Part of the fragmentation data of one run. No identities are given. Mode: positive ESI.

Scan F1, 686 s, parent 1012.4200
over 33% | 1012.411
8 to 33% | 510.119
up to 8% | 661.831	683.242	695.391	871.290	900.522	999.465	1004.793	1008.158

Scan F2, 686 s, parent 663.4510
over 33% | 523.474
8 to 33% | 601.443	620.717
up to 8% | 151.153	233.924	443.301	489.067	508.394	523.506	548.556

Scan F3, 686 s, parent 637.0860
over 33% | 95.088	234.195	281.261	307.281	330.086	394.199	620.310
8 to 33% | 121.104	278.852	619.268

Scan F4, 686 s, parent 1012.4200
over 33% | 1012.410
up to 8% | 278.137	307.199	729.566	784.770	897.886	903.497	933.456	972.462	990.455

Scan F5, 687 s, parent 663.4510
over 33% | 523.479	663.456
8 to 33% | 298.757
up to 8% | 186.932	213.032	249.171	293.178	589.408	618.280	649.692

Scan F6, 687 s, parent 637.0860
over 33% | 188.109	322.116	342.193	365.274	393.309	437.330	575.358	580.290	614.860	620.407

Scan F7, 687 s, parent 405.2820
over 33% | 250.179
8 to 33% | 177.063	251.191	263.176	358.301	358.317	405.280
up to 8% | 146.004	201.042	297.176

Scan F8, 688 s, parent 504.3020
over 33% | 123.121	168.884	235.134	333.119	423.202	443.379	445.358	459.352	464.368	468.239

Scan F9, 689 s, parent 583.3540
over 33% | 89.060	241.214	525.336	536.455	537.373	548.356
8 to 33% | 207.060	219.099	504.432	516.340

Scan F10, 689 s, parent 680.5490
over 33% | 183.107	207.064	295.189	394.366	417.975	423.125	513.283	634.344	638.162	662.511

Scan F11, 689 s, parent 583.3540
over 33% | 133.086
8 to 33% | 146.120	176.133	243.029	407.204	503.273	515.250	524.487	541.292	581.362

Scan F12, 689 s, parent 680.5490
over 33% | 364.175	443.294	477.320	529.371	664.502
8 to 33% | 492.275	533.827	559.060	638.972	658.033

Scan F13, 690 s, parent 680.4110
over 33% | 680.410
8 to 33% | 212.126	291.171	393.274	560.231	567.733	568.219	592.231	595.770	663.488

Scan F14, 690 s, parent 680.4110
over 33% | 680.410
8 to 33% | 216.929	326.173	433.284	447.088	491.732	549.782	550.521
up to 8% | 376.188	599.269

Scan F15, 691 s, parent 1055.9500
over 33% | 419.068	420.250	515.259	840.859	911.388	961.040	964.705	1010.336	1011.315	1039.290

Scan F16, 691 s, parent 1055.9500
over 33% | 421.130	453.190	502.237	559.037	830.398	881.329	1010.261
8 to 33% | 667.431	786.276	969.023

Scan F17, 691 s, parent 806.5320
over 33% | 806.539
8 to 33% | 413.817	530.301	566.322	656.328	695.322	721.349	782.065	789.519
up to 8% | 748.493

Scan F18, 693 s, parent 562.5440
over 33% | 198.997	281.293	281.304	340.339	350.391	445.195	507.238	522.332	522.466	540.390

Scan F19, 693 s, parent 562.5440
over 33% | 123.049	180.143	308.267	379.157	446.238	465.199	473.305	511.802	521.312	527.340

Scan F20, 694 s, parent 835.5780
over 33% | 835.580
up to 8% | 355.069	406.172	533.139	546.929	721.294	744.253	791.395	795.456	802.502

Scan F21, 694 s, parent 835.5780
over 33% | 835.578
up to 8% | 157.102	158.090	432.097	514.881	587.477	606.370	621.157	653.215	660.590

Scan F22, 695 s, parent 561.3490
over 33% | 525.377	561.353
8 to 33% | 95.079	379.460	388.223	445.283	459.352	472.307	473.442	499.342

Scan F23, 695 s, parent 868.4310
over 33% | 530.136	868.423
8 to 33% | 478.332	583.188	637.431	657.333	776.531	784.531	787.363	824.388

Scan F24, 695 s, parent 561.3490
over 33% | 166.130	341.325	459.363	520.301
8 to 33% | 194.113	282.276	478.997	521.332	525.345	550.847

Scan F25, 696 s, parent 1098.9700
over 33% | 1098.955
up to 8% | 397.156	739.388	768.739	786.461	885.401	917.538	921.311	1074.773	1080.663

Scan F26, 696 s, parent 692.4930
over 33% | 551.489	551.510	552.508
8 to 33% | 142.163	267.257	517.112	539.135	635.420
up to 8% | 436.284	512.161

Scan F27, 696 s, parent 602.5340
over 33% | 145.088	260.131	358.160	403.325	445.228	516.430	521.253	562.392	563.335	584.477

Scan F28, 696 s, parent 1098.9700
over 33% | 128.086	404.173	453.202	680.034	763.539	813.290	926.873	961.198	983.732	1055.445

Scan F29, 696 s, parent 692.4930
over 33% | 551.511	552.514
8 to 33% | 239.253	297.291	551.488	602.407	651.308	663.477	692.495
up to 8% | 552.546

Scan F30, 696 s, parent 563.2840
over 33% | 441.813	563.292
8 to 33% | 80.952	81.076	111.131	403.353	441.794	503.424	519.159
up to 8% | 461.405

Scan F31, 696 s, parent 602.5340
over 33% | 350.222	505.363	534.342	543.417	585.414
8 to 33% | 153.135	157.104	235.107	366.271	461.366

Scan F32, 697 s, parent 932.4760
over 33% | 932.490
8 to 33% | 101.065	341.170	375.242	402.168	576.745	581.124	707.306	736.308	909.281

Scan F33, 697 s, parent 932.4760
over 33% | 932.479
up to 8% | 375.263	428.213	542.258	546.805	587.003	635.245	638.995	804.299	925.233

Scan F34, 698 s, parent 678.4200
over 33% | 260.168	649.426	678.416
8 to 33% | 146.986	440.706	453.126	504.408	537.513	539.436	637.341

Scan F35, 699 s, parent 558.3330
over 33% | 517.329
8 to 33% | 518.329	518.346

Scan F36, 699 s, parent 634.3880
over 33% | 288.969	355.184	360.183	386.024	488.371	489.375	538.372	547.375	573.461	575.477

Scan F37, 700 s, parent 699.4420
over 33% | 699.444
8 to 33% | 265.112	399.291	415.217	555.413
up to 8% | 263.120	409.145	470.331	599.102	681.299

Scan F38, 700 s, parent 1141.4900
over 33% | 1141.473
8 to 33% | 545.637	1056.442
up to 8% | 222.876	291.039	512.350	832.435	931.664	1077.414	1098.430

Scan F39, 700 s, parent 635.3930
over 33% | 635.392
8 to 33% | 367.214	419.311	422.913	445.281	455.286	479.302	535.303
up to 8% | 251.087	442.320

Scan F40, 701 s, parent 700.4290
over 33% | 342.178	353.994	447.280	480.392	512.390	533.210	538.248	557.244	559.466	575.362

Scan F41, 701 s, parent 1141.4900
over 33% | 395.214	575.482	598.303	674.154	813.179	863.705	1072.643	1083.598	1100.979	1119.449

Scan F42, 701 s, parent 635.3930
over 33% | 635.388
8 to 33% | 232.267	374.148	383.401	448.268	503.407	552.238	554.982	571.372	595.348

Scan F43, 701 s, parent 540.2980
over 33% | 153.010	311.299	327.198
8 to 33% | 133.080	256.260	327.213	456.287	499.363	509.309	523.378

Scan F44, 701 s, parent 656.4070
over 33% | 206.076	381.119	384.105	468.315	496.436	510.184	620.286
8 to 33% | 185.078	407.167	519.208

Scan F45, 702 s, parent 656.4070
over 33% | 656.406
8 to 33% | 267.230	327.132	533.859	565.165	574.178	578.350	603.655	616.924	625.387

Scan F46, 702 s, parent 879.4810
over 33% | 879.475
8 to 33% | 601.080	825.420
up to 8% | 132.032	234.152	363.080	463.275	635.249	762.499	787.262

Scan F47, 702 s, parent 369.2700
over 33% | 121.102	150.108	179.059	221.113	224.894	225.170	235.124	336.203
8 to 33% | 138.012	164.081

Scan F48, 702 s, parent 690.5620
over 33% | 549.489
8 to 33% | 283.160	295.280	313.294	429.387	475.400	549.506	550.483	550.507	551.521

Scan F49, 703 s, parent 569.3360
over 33% | 89.064	133.083	226.114	302.083	380.313	395.196	491.375
8 to 33% | 133.093	336.325	451.382

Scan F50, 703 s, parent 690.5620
over 33% | 549.492	690.566
8 to 33% | 213.121	423.281	437.228	550.498	551.505	551.915	636.268	673.467

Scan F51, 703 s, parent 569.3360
over 33% | 119.095	226.151	247.063	295.116	335.218	379.093	379.666	427.205	427.226	446.788

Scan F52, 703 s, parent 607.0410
over 33% | 281.248	283.258	309.277	345.040	375.736	472.224	566.334	578.218	607.039
8 to 33% | 422.147

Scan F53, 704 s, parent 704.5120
over 33% | 563.500	563.523
8 to 33% | 564.509	564.530
up to 8% | 296.757	325.272	380.440	390.306	564.485	663.297

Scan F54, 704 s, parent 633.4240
over 33% | 267.851	305.133	318.747	425.377	446.318	462.354	515.343	593.326	615.441	616.490

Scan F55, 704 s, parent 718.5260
over 33% | 577.513	577.536	578.524
8 to 33% | 578.552	579.531
up to 8% | 282.287	423.185	616.857	637.208	718.523

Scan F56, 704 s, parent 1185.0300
over 33% | 826.057	1143.989
8 to 33% | 443.189	932.760	1044.646	1045.506	1058.288	1072.265	1086.636	1145.005

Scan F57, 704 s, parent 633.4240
over 33% | 310.284	344.895	500.442	534.493	535.249	555.332	565.456	588.170	605.385	616.339

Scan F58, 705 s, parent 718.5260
over 33% | 577.520	578.523
8 to 33% | 577.549
up to 8% | 322.291	339.298	461.312	493.265	593.556	700.301	718.534

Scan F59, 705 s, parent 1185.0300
over 33% | 641.477	721.278	799.872	806.823	852.441	890.125	1094.419	1127.143	1139.359	1168.754

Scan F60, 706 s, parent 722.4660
over 33% | 722.470
8 to 33% | 82.946	111.999	165.057	588.386	617.388	633.096	649.511	681.358	682.237

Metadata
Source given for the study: cover crops
Preparation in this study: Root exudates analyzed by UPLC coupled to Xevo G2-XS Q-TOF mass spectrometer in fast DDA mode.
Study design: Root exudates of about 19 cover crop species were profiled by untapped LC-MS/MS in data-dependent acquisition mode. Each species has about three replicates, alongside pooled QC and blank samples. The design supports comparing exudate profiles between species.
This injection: material: root exudate
Dataset: CoverCrop RootExudates LCMS/MS DDA
Keywords: cover crops
Accession: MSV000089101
